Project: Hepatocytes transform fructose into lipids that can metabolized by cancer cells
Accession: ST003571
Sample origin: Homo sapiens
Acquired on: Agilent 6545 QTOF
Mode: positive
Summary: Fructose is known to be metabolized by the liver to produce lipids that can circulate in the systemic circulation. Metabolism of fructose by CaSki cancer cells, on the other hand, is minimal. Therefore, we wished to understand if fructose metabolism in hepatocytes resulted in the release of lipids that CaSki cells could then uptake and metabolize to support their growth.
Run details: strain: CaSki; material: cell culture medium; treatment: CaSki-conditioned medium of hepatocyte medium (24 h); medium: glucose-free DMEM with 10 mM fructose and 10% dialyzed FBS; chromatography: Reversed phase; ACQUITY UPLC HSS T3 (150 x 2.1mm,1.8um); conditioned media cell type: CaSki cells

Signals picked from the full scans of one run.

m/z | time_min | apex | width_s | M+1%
304.3 | 22.01 | 4.5e2 | 6 | -
220.9 | 22.07 | 3.1e2 | 11 | -
937.3 | 22.08 | 3.2e2 | 4 | -
712.6 | 22.09 | 6.2e2 | 7 | -
288.9 | 22.10 | 3.7e2 | 9 | -
792.6 | 22.10 | 3.1e2 | 12 | -
700.4 | 22.12 | 2.5e2 | 4 | -
659.5 | 22.19 | 5.0e2 | 6 | -
738.7 | 22.19 | 4.3e2 | 3 | -
440.4 | 22.19 | 3.4e2 | 22 | -
892.5 | 22.21 | 4.2e2 | 54 | -
369.4 | 22.21 | 4.1e2 | 8 | -
304.3 | 22.21 | 3.5e2 | 9 | -
773.6 | 22.30 | 4.7e2 | 5 | -
484.4 | 22.30 | 4.4e2 | 100 | -
792.6 | 22.30 | 2.8e2 | 11 | -
779.7 | 22.30 | 2.5e2 | 2 | -
501.4 | 22.33 | 4.7e2 | 7 | -
284.3 | 22.35 | 4.0e2 | 15 | -
678.5 | 22.37 | 2.4e2 | 4 | -
304.3 | 22.42 | 3.3e2 | 20 | -
284.3 | 22.44 | 4.6e2 | 46 | -
672.4 | 22.46 | 2.9e2 | 4 | -
663.5 | 22.48 | 3.6e2 | 2 | -
757.6 | 22.49 | 4.3e2 | 5 | -
663.6 | 22.53 | 3.8e2 | 5 | -
369.4 | 22.54 | 4.5e2 | 11 | -
936.6 | 22.57 | 3.9e2 | 8 | -
690.6 | 22.57 | 3.5e2 | 6 | -
216.9 | 22.60 | 4.1e2 | 6 | -
748.5 | 22.62 | 4.7e2 | 16 | -
288.9 | 22.63 | 4.3e2 | 7 | -
744.5 | 22.66 | 3.2e2 | 10 | -
678.5 | 22.66 | 3.0e2 | 5 | -
722.5 | 22.68 | 3.7e2 | 3 | -
440.4 | 22.69 | 3.4e2 | 12 | -
225.2 | 22.70 | 2.5e2 | 3 | -
257.1 | 22.75 | 2.9e2 | 3 | -
792.6 | 22.78 | 3.3e2 | 9 | -
693.6 | 22.79 | 4.3e2 | 18 | -
297.2 | 22.79 | 4.3e2 | 5 | -
369.4 | 22.80 | 4.9e2 | 4 | -
672.4 | 22.81 | 3.1e2 | 4 | -
709.6 | 22.82 | 3.7e2 | 2 | -
227.0 | 22.82 | 3.7e2 | 4 | -
1055.3 | 22.86 | 4.2e2 | 3 | -
1056.3 | 22.88 | 5.7e2 | 4 | 55
1054.3 | 22.89 | 4.0e2 | 4 | -
752.6 | 22.90 | 3.1e2 | 4 | -
440.4 | 22.91 | 3.0e2 | 7 | -
908.6 | 22.93 | 2.5e2 | 3 | -
812.6 | 22.94 | 4.2e2 | 4 | -
371.2 | 23.00 | 2.7e2 | 4 | -
367.3 | 23.01 | 3.2e2 | 3 | -
225.2 | 23.04 | 3.8e2 | 16 | -
487.4 | 23.04 | 2.8e2 | 6 | -
257.1 | 23.05 | 3.1e2 | 7 | -
227.0 | 23.06 | 3.7e2 | 13 | -
515.4 | 23.06 | 3.4e2 | 14 | -
919.8 | 23.11 | 3.0e2 | 10 | -
678.5 | 23.14 | 3.6e2 | 2 | -
925.7 | 23.15 | 5.1e2 | 4 | 66
920.8 | 23.16 | 5.6e2 | 5 | 88
918.7 | 23.16 | 4.4e2 | 13 | -
864.5 | 23.16 | 3.5e2 | 11 | -
752.7 | 23.16 | 5.3e2 | 3 | -
1129.3 | 23.17 | 5.0e2 | 4 | 91
687.6 | 23.19 | 4.1e2 | 5 | -
753.7 | 23.20 | 4.1e2 | 5 | -
932.8 | 23.21 | 3.4e2 | 7 | -
700.5 | 23.21 | 2.9e2 | 8 | -
770.7 | 23.25 | 4.9e2 | 5 | -
700.5 | 23.25 | 4.2e2 | 9 | -
440.4 | 23.28 | 3.8e2 | 17 | -
284.3 | 23.30 | 4.2e2 | 5 | -
663.5 | 23.30 | 2.8e2 | 6 | -
908.6 | 23.31 | 3.3e2 | 12 | -
794.7 | 23.32 | 6.2e2 | 7 | -
901.7 | 23.32 | 5.0e2 | 6 | -
799.7 | 23.32 | 2.4e2 | 4 | -
896.8 | 23.33 | 6.3e2 | 6 | 61
922.8 | 23.33 | 2.9e2 | 3 | -
836.6 | 23.33 | 2.7e2 | 7 | -
515.4 | 23.34 | 4.9e2 | 18 | -
864.6 | 23.34 | 3.1e2 | 6 | -
487.4 | 23.34 | 2.8e2 | 4 | -
820.7 | 23.35 | 5.8e2 | 4 | -
371.2 | 23.35 | 3.6e2 | 9 | -
890.8 | 23.35 | 2.7e2 | 3 | -
846.8 | 23.37 | 6.1e2 | 7 | -
440.4 | 23.37 | 5.3e2 | 10 | -
821.7 | 23.37 | 5.2e2 | 5 | -
1229.3 | 23.40 | 5.5e2 | 4 | 113
847.8 | 23.40 | 4.5e2 | 5 | -
851.7 | 23.40 | 3.9e2 | 4 | -
1202.3 | 23.42 | 3.7e2 | 3 | 103
877.7 | 23.43 | 5.7e2 | 4 | 51
942.8 | 23.44 | 4.2e2 | 3 | -
515.4 | 23.45 | 4.2e2 | 8 | -
792.6 | 23.45 | 3.8e2 | 28 | -
257.1 | 23.45 | 3.2e2 | 8 | -
898.8 | 23.48 | 5.7e2 | 5 | 55
896.8 | 23.49 | 5.9e2 | 5 | 49
927.7 | 23.49 | 4.7e2 | 3 | -
672.4 | 23.50 | 3.5e2 | 8 | -
663.5 | 23.50 | 2.9e2 | 7 | -
744.5 | 23.52 | 3.3e2 | 3 | -
836.6 | 23.52 | 2.8e2 | 4 | -
908.6 | 23.55 | 3.3e2 | 2 | -
808.7 | 23.56 | 3.8e2 | 7 | -
834.8 | 23.56 | 3.6e2 | 4 | -
515.4 | 23.57 | 4.7e2 | 4 | -
1303.4 | 23.59 | 4.3e2 | 3 | -
211.2 | 23.59 | 3.3e2 | 11 | -
1304.4 | 23.60 | 5.8e2 | 4 | 85
225.2 | 23.60 | 4.5e2 | 10 | -
903.7 | 23.61 | 3.8e2 | 4 | -
482.4 | 23.61 | 2.9e2 | 7 | -
744.5 | 23.61 | 2.6e2 | 5 | -
678.5 | 23.61 | 2.5e2 | 4 | -
515.4 | 23.63 | 6.3e2 | 10 | -
872.8 | 23.63 | 4.1e2 | 3 | -
924.8 | 23.64 | 4.3e2 | 7 | 79
952.6 | 23.64 | 3.3e2 | 5 | -
788.5 | 23.65 | 3.3e2 | 6 | -
371.2 | 23.65 | 3.2e2 | 5 | -
827.7 | 23.67 | 5.9e2 | 5 | 58
796.7 | 23.67 | 5.8e2 | 6 | -
672.4 | 23.67 | 3.2e2 | 7 | -
634.5 | 23.67 | 2.8e2 | 5 | -
892.8 | 23.68 | 6.3e2 | 7 | 65
1055.9 | 23.69 | 3.8e2 | 2 | -
854.7 | 23.69 | 5.5e2 | 5 | -
893.8 | 23.71 | 2.7e2 | 2 | -
744.5 | 23.72 | 3.4e2 | 10 | -
932.9 | 23.73 | 4.3e2 | 5 | -
958.9 | 23.74 | 4.5e2 | 4 | -
529.4 | 23.74 | 4.0e2 | 16 | -
792.6 | 23.76 | 3.7e2 | 3 | -
901.8 | 23.78 | 4.9e2 | 6 | -
1377.4 | 23.78 | 3.8e2 | 3 | 116
905.8 | 23.78 | 3.6e2 | 4 | -
970.9 | 23.79 | 2.7e2 | 3 | -
502.4 | 23.81 | 4.2e2 | 8 | -
482.4 | 23.82 | 3.4e2 | 4 | -
722.5 | 23.82 | 2.9e2 | 4 | -
836.8 | 23.84 | 4.8e2 | 5 | 59
862.8 | 23.85 | 3.8e2 | 5 | -
864.5 | 23.85 | 3.1e2 | 2 | -
239.2 | 23.86 | 3.0e2 | 2 | -
908.6 | 23.87 | 3.2e2 | 5 | -
656.4 | 23.87 | 3.1e2 | 4 | -
1452.4 | 23.92 | 5.2e2 | 4 | 96
529.4 | 23.92 | 3.9e2 | 16 | -
744.5 | 23.93 | 3.9e2 | 14 | -
1451.4 | 23.93 | 3.2e2 | 2 | -
792.6 | 23.93 | 3.6e2 | 13 | -
482.4 | 23.94 | 2.9e2 | 3 | -
688.6 | 23.98 | 4.4e2 | 4 | -
934.9 | 23.99 | 6.0e2 | 6 | 51
369.4 | 23.99 | 4.2e2 | 3 | -
894.8 | 24.00 | 4.9e2 | 6 | -
836.6 | 24.00 | 3.2e2 | 31 | -
972.9 | 24.01 | 4.5e2 | 6 | 87
960.9 | 24.02 | 5.3e2 | 6 | 76
907.8 | 24.04 | 3.7e2 | 3 | -
766.5 | 24.04 | 2.9e2 | 5 | -
820.5 | 24.04 | 2.8e2 | 4 | -
1527.4 | 24.06 | 3.7e2 | 3 | -
634.5 | 24.07 | 3.8e2 | 9 | -
722.5 | 24.08 | 3.3e2 | 5 | -
864.5 | 24.08 | 2.8e2 | 13 | -
482.4 | 24.12 | 3.7e2 | 6 | -
672.4 | 24.13 | 4.7e2 | 45 | -
952.6 | 24.13 | 3.1e2 | 9 | -
239.2 | 24.15 | 4.1e2 | 11 | -
700.4 | 24.15 | 3.3e2 | 6 | -
980.6 | 24.16 | 2.8e2 | 6 | -
805.5 | 24.19 | 3.2e2 | 13 | -
722.5 | 24.20 | 2.9e2 | 10 | -
792.6 | 24.22 | 4.5e2 | 38 | -
239.2 | 24.22 | 3.0e2 | 2 | -
761.5 | 24.23 | 3.1e2 | 8 | -
678.5 | 24.24 | 2.6e2 | 7 | -
711.5 | 24.27 | 3.4e2 | 2 | -
776.5 | 24.27 | 2.5e2 | 5 | -
922.9 | 24.28 | 5.6e2 | 3 | -
852.8 | 24.28 | 5.0e2 | 4 | -
717.6 | 24.28 | 4.6e2 | 2 | -
482.4 | 24.28 | 3.6e2 | 6 | -
766.5 | 24.28 | 3.0e2 | 6 | -
974.9 | 24.29 | 5.8e2 | 5 | 87
716.6 | 24.31 | 4.2e2 | 3 | -
488.4 | 24.32 | 2.6e2 | 5 | -
864.5 | 24.35 | 3.0e2 | 5 | -
766.5 | 24.36 | 3.4e2 | 4 | -
678.5 | 24.40 | 3.1e2 | 5 | -
257.2 | 24.46 | 3.5e2 | 12 | -
788.5 | 24.47 | 2.6e2 | 5 | -
1268.1 | 24.48 | 2.9e2 | 3 | 119
